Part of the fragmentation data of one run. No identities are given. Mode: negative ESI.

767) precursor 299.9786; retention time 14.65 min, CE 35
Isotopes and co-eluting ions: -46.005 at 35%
254.1323, int 100; 282.2382, int 50; 232.1051, int 24; 284.0964, int 18; 256.0508, int 16; 281.2681, int 14;
283.1336, int 13; 207.1787, int 8; 235.9202, int 5; 295.3369, int 4

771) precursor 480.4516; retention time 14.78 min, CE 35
461.7653, int 100; 471.5633, int 96; 462.9160, int 68; 449.9145, int 43; 437.1618, int 25; 433.6768, int 22;
406.8993, int 18; 393.1787, int 15; 460.4181, int 14; 467.7631, int 11

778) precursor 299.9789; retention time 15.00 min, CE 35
282.0118, int 100; 254.0524, int 58; 284.1174, int 49; 255.9375, int 45; 253.2419, int 24; 285.1152, int 20;
281.3276, int 19; 231.8734, int 18; 206.0021, int 17; 207.0594, int 12

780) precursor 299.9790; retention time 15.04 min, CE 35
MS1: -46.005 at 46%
254.0571, int 100; 255.7628, int 69; 282.0073, int 55; 284.0416, int 34; 269.9660, int 31; 225.0726, int 24;
281.2783, int 23; 282.7387, int 14; 207.1310, int 13; 257.1392, int 12

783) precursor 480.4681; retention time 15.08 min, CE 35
461.8147, int 100; 433.8941, int 78; 390.1893, int 49; 436.1368, int 41; 462.7482, int 41; 449.9581, int 37;
435.1199, int 28; 458.9033, int 14; 457.2325, int 10; 387.9289, int 7

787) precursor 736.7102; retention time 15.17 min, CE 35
727.6581, int 100; 648.2120, int 80; 721.7750, int 75; 713.8022, int 72; 718.5433, int 51; 691.0659, int 38;
689.5320, int 23; 668.3538, int 18

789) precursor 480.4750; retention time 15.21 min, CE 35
436.7700, int 100; 472.2814, int 100; 462.7978, int 57; 461.9237, int 54; 452.7859, int 53; 470.4915, int 47;
471.3040, int 42; 444.1458, int 35; 466.0243, int 33; 393.0458, int 21

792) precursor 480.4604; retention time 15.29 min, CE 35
462.8532, int 100; 471.3395, int 73; 462.1502, int 40; 451.1987, int 23; 433.6829, int 21; 411.9799, int 20;
443.6899, int 18; 435.7514, int 11; 434.8171, int 9

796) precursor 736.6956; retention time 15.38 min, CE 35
712.1542, int 100; 691.6305, int 89; 713.2292, int 74; 635.3657, int 44; 716.7623, int 25

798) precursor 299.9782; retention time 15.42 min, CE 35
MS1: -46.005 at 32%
254.0959, int 100; 281.9458, int 52; 255.9602, int 34; 252.9348, int 28; 283.9992, int 22; 231.9724, int 11;
208.1728, int 10; 282.9532, int 7; 262.9756, int 6; 242.0359, int 5

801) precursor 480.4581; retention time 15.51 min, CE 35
461.7615, int 100; 471.1686, int 89; 390.9805, int 54; 435.1950, int 47; 325.1631, int 31; 462.6990, int 19;
334.1889, int 17; 417.7501, int 15; 436.9211, int 13; 412.0021, int 12

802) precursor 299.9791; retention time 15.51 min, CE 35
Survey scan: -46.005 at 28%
281.7806, int 100; 254.2188, int 94; 255.9843, int 62; 283.8662, int 19; 208.0402, int 14; 283.0874, int 14;
231.9067, int 4

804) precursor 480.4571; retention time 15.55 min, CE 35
470.8275, int 100; 471.7507, int 86; 462.6855, int 43; 353.3336, int 33; 436.0513, int 33; 412.6899, int 30;
419.2609, int 30; 435.0305, int 21; 451.4051, int 20; 453.1307, int 19

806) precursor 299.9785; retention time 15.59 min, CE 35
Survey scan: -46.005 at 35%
282.0405, int 100; 254.0991, int 86; 255.8180, int 33; 283.2095, int 26; 231.8047, int 23; 252.9376, int 19;
284.0079, int 17; 221.0129, int 10; 263.3256, int 7

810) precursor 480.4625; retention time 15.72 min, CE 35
461.7437, int 100; 433.8607, int 87; 462.4521, int 53; 445.2715, int 39; 435.8798, int 36; 436.8184, int 32;
452.6645, int 31; 464.7831, int 31; 465.8676, int 25; 472.2731, int 23

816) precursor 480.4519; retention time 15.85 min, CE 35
462.9891, int 100; 471.3036, int 73; 435.0768, int 73; 418.9773, int 70; 424.7713, int 70; 344.1131, int 58;
456.8289, int 55; 452.8449, int 38; 436.4547, int 38; 444.1474, int 33

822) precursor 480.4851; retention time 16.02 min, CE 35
471.6796, int 100; 364.6913, int 95; 390.1210, int 67; 463.0719, int 63; 392.9597, int 56; 462.0957, int 45;
448.3917, int 39; 169.1732, int 29; 382.0687, int 26; 457.7984, int 23

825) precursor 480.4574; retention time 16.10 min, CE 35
471.4909, int 100; 392.8162, int 75; 462.7375, int 62; 412.2624, int 40; 436.1473, int 35; 457.9430, int 29;
449.8642, int 28; 405.0086, int 22; 418.1779, int 18; 434.8781, int 17

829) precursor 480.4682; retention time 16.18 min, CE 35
462.4137, int 100; 452.7725, int 13; 193.8912, int 11; 392.1691, int 9; 384.1002, int 9; 433.9966, int 8

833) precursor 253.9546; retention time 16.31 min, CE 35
235.9796, int 100; 206.9271, int 30; 210.1408, int 27; 208.1365, int 17; 191.1871, int 6; 224.0246, int 5;
210.8631, int 4

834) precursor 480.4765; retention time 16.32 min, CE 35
435.9517, int 100; 457.2637, int 78; 425.8101, int 58; 447.8500, int 54; 434.8632, int 34; 349.1246, int 34;
407.2755, int 34; 448.5180, int 23; 463.0096, int 22; 436.9079, int 20

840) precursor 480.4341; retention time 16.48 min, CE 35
461.8665, int 100; 462.8132, int 97; 433.7807, int 82; 471.2065, int 59; 392.9669, int 42; 453.4693, int 31;
418.8029, int 29; 452.1463, int 20; 442.9660, int 20; 457.5157, int 13

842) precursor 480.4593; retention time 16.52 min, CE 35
461.6680, int 100; 443.8781, int 49; 465.6530, int 27; 436.8535, int 20; 410.7038, int 19; 471.4294, int 17;
378.3778, int 17; 390.6785, int 14; 151.0017, int 14; 435.7152, int 11

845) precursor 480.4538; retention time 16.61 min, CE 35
436.2252, int 100; 461.8674, int 52; 433.8505, int 40; 412.7093, int 24; 390.8783, int 20; 392.9569, int 9;
389.8531, int 8; 448.9201, int 8; 465.1505, int 7; 384.0544, int 5

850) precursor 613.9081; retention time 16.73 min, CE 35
525.8761, int 100; 539.6965, int 82; 541.3766, int 74; 583.0134, int 51; 595.6486, int 48; 472.8592, int 46;
516.4428, int 34; 523.1435, int 30; 567.6611, int 29

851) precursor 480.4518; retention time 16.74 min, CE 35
436.0883, int 100; 470.3935, int 98; 471.4688, int 78; 253.0980, int 76; 433.5305, int 63; 437.0103, int 48;
462.8695, int 46; 461.5643, int 33; 407.1265, int 28

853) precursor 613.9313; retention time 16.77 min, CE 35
569.9909, int 100; 544.2920, int 94; 567.5505, int 40; 536.1957, int 36; 523.7661, int 30; 545.8637, int 24;
525.7421, int 19

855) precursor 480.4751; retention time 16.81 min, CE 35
433.8246, int 100; 462.1076, int 79; 396.2356, int 47; 471.8172, int 44; 400.7963, int 40; 462.8191, int 26;
436.3623, int 23

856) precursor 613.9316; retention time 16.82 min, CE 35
549.6054, int 100; 574.3713, int 85; 581.9402, int 56; 591.0169, int 49; 567.2148, int 27

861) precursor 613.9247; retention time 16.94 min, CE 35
604.2268, int 100; 567.6645, int 51; 582.3593, int 33; 569.7512, int 26; 597.2386, int 17; 595.6744, int 16;
570.5267, int 16; 326.6683, int 12

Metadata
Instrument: LTQ-FT (Thermo Fisher Scientific)
Run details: blank injection
Study: LC-MS analysis of parsley
